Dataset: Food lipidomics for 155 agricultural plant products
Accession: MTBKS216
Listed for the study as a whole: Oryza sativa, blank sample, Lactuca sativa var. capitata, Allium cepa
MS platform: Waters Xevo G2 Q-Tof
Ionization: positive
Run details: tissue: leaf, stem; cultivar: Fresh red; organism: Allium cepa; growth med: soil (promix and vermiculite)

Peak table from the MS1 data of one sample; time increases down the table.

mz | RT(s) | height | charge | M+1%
1080.952 | 526 | 4.3e2 | - | -
1277.338 | 526 | 4.0e2 | - | -
114.092 | 526 | 2.9e2 | - | -
747.612 | 527 | 1.1e3 | 1 | 73
705.704 | 527 | 6.9e2 | - | -
888.773 | 527 | 4.1e2 | - | -
947.773 | 527 | 4.7e2 | - | -
996.857 | 527 | 3.9e2 | - | -
851.697 | 527 | 3.5e2 | - | -
840.761 | 527 | 2.9e2 | - | -
1042.908 | 527 | 2.7e2 | - | -
747.604 | 528 | 1.1e3 | 1 | 77
891.806 | 528 | 9.1e2 | - | -
1024.878 | 528 | 9.1e2 | 1 | 55
931.771 | 528 | 6.1e2 | - | -
396.367 | 528 | 4.8e2 | - | -
279.162 | 528 | 4.3e2 | - | -
338.339 | 528 | 4.3e2 | - | -
715.504 | 528 | 4.1e2 | - | -
892.523 | 528 | 2.5e2 | - | -
383.365 | 528 | 1.3e3 | - | -
891.819 | 528 | 1.1e3 | 1 | 49
782.545 | 528 | 4.4e2 | - | -
855.737 | 528 | 4.0e2 | - | -
1279.348 | 528 | 4.0e2 | - | -
704.622 | 529 | 1.3e3 | - | -
1023.902 | 529 | 1.0e3 | - | -
968.854 | 529 | 1.0e3 | - | -
1055.680 | 529 | 7.4e2 | - | -
713.680 | 529 | 5.7e2 | 1 | 30
1053.662 | 529 | 5.0e2 | - | -
716.521 | 529 | 4.8e2 | - | -
954.836 | 529 | 3.6e2 | - | -
871.724 | 529 | 2.7e2 | - | -
1054.698 | 529 | 2.6e2 | - | -
892.811 | 530 | 7.1e2 | - | -
722.730 | 530 | 6.1e2 | - | -
692.636 | 530 | 1.4e3 | - | -
708.719 | 530 | 1.4e3 | 1 | 53
167.034 | 530 | 4.6e2 | - | -
782.596 | 530 | 2.9e2 | - | -
190.956 | 530 | 1.0e3 | - | -
758.571 | 530 | 7.4e2 | - | -
705.712 | 530 | 6.3e2 | - | -
666.614 | 530 | 4.2e2 | - | -
893.842 | 530 | 3.9e2 | - | -
969.872 | 530 | 3.7e2 | - | -
697.492 | 530 | 3.7e2 | - | -
929.847 | 530 | 3.6e2 | - | -
756.565 | 530 | 3.3e2 | - | -
130.046 | 530 | 1.0e3 | - | -
129.101 | 530 | 5.1e2 | - | -
1022.831 | 530 | 4.8e2 | - | -
1222.050 | 530 | 3.2e2 | - | -
575.486 | 530 | 3.1e2 | - | -
705.731 | 530 | 2.9e2 | - | -
691.692 | 531 | 1.6e3 | - | -
918.851 | 531 | 9.2e2 | - | -
1022.905 | 531 | 7.7e2 | - | -
708.734 | 531 | 6.9e2 | - | -
714.495 | 531 | 6.0e2 | - | -
1216.385 | 531 | 3.2e2 | 1 | 114
917.839 | 531 | 9.8e2 | - | -
241.208 | 531 | 4.8e2 | - | -
396.360 | 531 | 3.8e2 | - | -
894.534 | 531 | 3.4e2 | - | -
690.529 | 531 | 2.9e2 | - | -
649.596 | 531 | 2.6e2 | - | -
871.580 | 531 | 1.3e3 | - | -
698.679 | 531 | 9.6e2 | 1 | 36
900.798 | 532 | 5.8e2 | - | -
792.777 | 532 | 5.1e2 | - | -
778.790 | 532 | 4.7e2 | - | -
919.851 | 532 | 3.2e2 | - | -
759.583 | 532 | 3.1e2 | - | -
688.496 | 532 | 3.0e2 | - | -
410.385 | 533 | 8.2e2 | - | -
879.828 | 533 | 5.7e2 | - | -
738.756 | 533 | 4.4e2 | - | -
914.803 | 533 | 4.3e2 | 1 | 57
690.633 | 533 | 4.0e2 | - | -
932.819 | 533 | 3.0e2 | - | -
784.576 | 533 | 4.4e2 | - | -
705.644 | 533 | 4.0e2 | - | -
169.133 | 533 | 3.6e2 | - | -
718.649 | 534 | 1.6e3 | 1 | 67
423.399 | 534 | 1.3e3 | - | -
723.756 | 534 | 5.5e2 | - | -
872.615 | 534 | 5.2e2 | - | -
992.892 | 534 | 3.8e2 | - | -
946.839 | 534 | 3.2e2 | - | -
802.743 | 535 | 1.1e3 | 1 | 45
879.796 | 535 | 5.7e2 | - | -
835.727 | 535 | 3.0e2 | - | -
881.748 | 535 | 7.9e2 | - | -
667.612 | 535 | 7.7e2 | - | -
424.406 | 535 | 7.2e2 | - | -
690.506 | 535 | 6.8e2 | - | -
667.637 | 535 | 4.8e2 | - | -
706.641 | 535 | 4.6e2 | - | -
